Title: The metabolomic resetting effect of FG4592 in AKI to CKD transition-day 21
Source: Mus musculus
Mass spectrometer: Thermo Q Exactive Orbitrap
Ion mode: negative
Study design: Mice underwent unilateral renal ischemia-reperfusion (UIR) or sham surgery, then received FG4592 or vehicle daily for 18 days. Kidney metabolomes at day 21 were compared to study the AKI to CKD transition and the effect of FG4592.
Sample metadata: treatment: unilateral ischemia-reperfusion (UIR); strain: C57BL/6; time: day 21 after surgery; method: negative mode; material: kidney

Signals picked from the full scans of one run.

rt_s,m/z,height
125,214.072,6.9e4
125,167.034,6.1e4
125,154.013,5.7e4
125,181.062,5.4e4
125,199.108,5.0e4
125,213.124,4.9e4
126,327.024,3.4e5
126,115.039,3.3e5
126,234.956,2.7e5
126,129.054,2.6e5
126,146.027,2.4e5
126,174.022,1.9e5
126,214.021,1.8e5
126,194.045,1.7e5
126,143.070,1.2e5
126,182.045,1.1e5
126,164.038,9.8e4
126,228.124,9.3e4
126,211.108,8.2e4
126,206.012,7.6e4
126,116.919,3.7e4
126,168.029,3.1e4
128,115.919,3.2e5
128,117.927,1.7e5
128,198.075,1.3e5
128,135.044,1.1e5
128,131.083,5.4e4
128,243.135,5.3e4
128,148.040,4.2e4
128,246.008,3.1e4
129,203.997,2.4e5
129,340.104,1.9e5
129,208.934,1.7e5
129,210.931,6.4e4
129,281.115,5.7e4
129,119.053,3.3e4
131,144.044,1.5e5
131,188.035,4.2e4
132,273.146,3.2e4
132,169.061,3.1e4
133,131.034,2.4e5
133,138.055,1.9e5
133,216.013,3.4e4
133,109.028,3.3e4
133,166.017,3.1e4
133,182.093,3.1e4
133,292.141,3.6e5
133,124.039,3.2e5
133,116.034,2.6e5
133,127.014,1.7e5
133,135.893,1.7e5
133,138.027,3.3e4
134,130.982,4.9e5
134,255.048,4.3e4
134,160.975,3.8e5
134,104.034,2.7e5
134,137.891,5.4e4
134,286.912,3.3e4
135,132.899,7.2e4
135,162.041,5.2e4
136,91.002,1.3e5
137,256.920,5.8e4
137,162.048,3.8e4
138,235.953,3.9e4
138,274.881,3.4e4
138,124.039,3.0e5
138,145.097,1.9e5
138,147.029,1.3e5
138,88.039,1.2e5
139,134.046,3.5e5
139,192.911,1.7e5
139,114.055,1.1e5
139,96.008,3.5e4
140,160.975,3.8e5
140,144.065,2.3e5
140,90.026,1.6e5
140,272.884,3.2e5
140,196.903,1.4e5
140,273.884,7.6e4
140,196.910,4.5e4
140,258.917,3.2e4
140,130.982,5.4e5
141,248.024,1.3e5
142,145.049,5.7e5
142,124.039,2.8e5
142,126.030,1.2e5
143,137.023,2.5e5
144,195.905,5.2e5
144,160.975,3.8e5
144,134.046,3.2e5
144,145.097,1.7e5
144,129.018,1.8e5
145,130.982,6.2e5
145,116.034,2.0e5
146,154.061,4.6e4
146,145.049,6.1e5
146,118.926,5.1e4
147,130.982,6.0e5
147,129.018,1.7e5
147,160.975,4.2e5
148,112.984,5.0e5
148,134.046,3.4e5
148,130.050,2.4e5
148,87.007,4.7e5
148,124.039,3.2e5
148,129.018,1.7e5
148,151.025,5.2e5
148,131.034,2.4e5
148,116.034,2.1e5
148,117.927,1.7e5
148,114.933,7.7e4
148,104.034,2.4e5
148,148.949,4.8e4
148,181.036,3.7e4
149,132.980,9.1e4
149,306.120,3.2e4
149,145.049,5.2e5
149,112.016,3.0e4
150,124.039,3.1e5
150,116.034,2.0e5
150,145.097,1.8e5
150,116.070,7.0e5
150,160.975,4.3e5
152,130.050,2.2e5
152,104.034,2.2e5
153,116.034,2.0e5
153,249.008,3.0e4
153,126.030,1.1e5
154,151.025,4.8e5
154,130.050,2.1e5
155,226.966,6.7e4
155,130.982,6.3e5
155,144.065,2.1e5
155,126.030,1.1e5
155,173.103,4.2e4
155,189.033,3.9e4
155,104.034,2.3e5
155,117.018,2.1e5
156,274.957,3.6e4
156,273.960,3.4e4
156,145.049,5.2e5
156,91.002,1.5e5
156,147.029,1.1e5
156,117.018,2.4e5
157,206.012,4.8e4
159,116.070,6.7e5
159,132.980,1.0e5
159,130.982,6.5e5
159,160.975,4.3e5
159,114.055,9.1e4
160,118.050,2.9e5
160,272.959,1.2e5
160,145.049,4.9e5
160,244.964,4.1e4
161,87.007,4.3e5
161,216.853,4.2e4
162,87.007,4.0e5
162,116.034,2.3e5
162,117.018,2.2e5
162,144.065,2.0e5
162,205.035,4.7e4
162,145.097,1.8e5
163,130.982,6.4e5
163,114.055,9.2e4
164,131.034,2.0e5
164,126.030,1.1e5
164,156.065,1.1e5
164,249.008,3.4e4
164,288.937,4.4e4
165,129.018,1.6e5
166,101.023,8.2e5
166,129.018,1.7e5
167,117.927,1.3e5
167,132.980,1.0e5
167,160.982,6.2e4
167,142.050,2.8e5
167,124.039,2.8e5
167,144.065,2.1e5
167,116.034,2.0e5
168,160.975,4.4e5
168,131.034,2.0e5
168,117.018,2.5e5
169,137.023,2.7e5
169,188.092,4.0e4
169,273.008,1.6e5
170,134.046,3.9e5
170,124.039,2.7e5
170,104.034,2.2e5
170,131.089,2.0e5
170,129.018,1.9e5
170,147.029,1.4e5
170,114.055,9.7e4
170,186.022,4.0e4
170,116.070,6.6e5
170,118.050,3.1e5
170,244.068,1.4e5
170,242.078,6.9e4
170,230.012,3.7e4
170,125.034,1.7e5
170,180.015,6.0e4
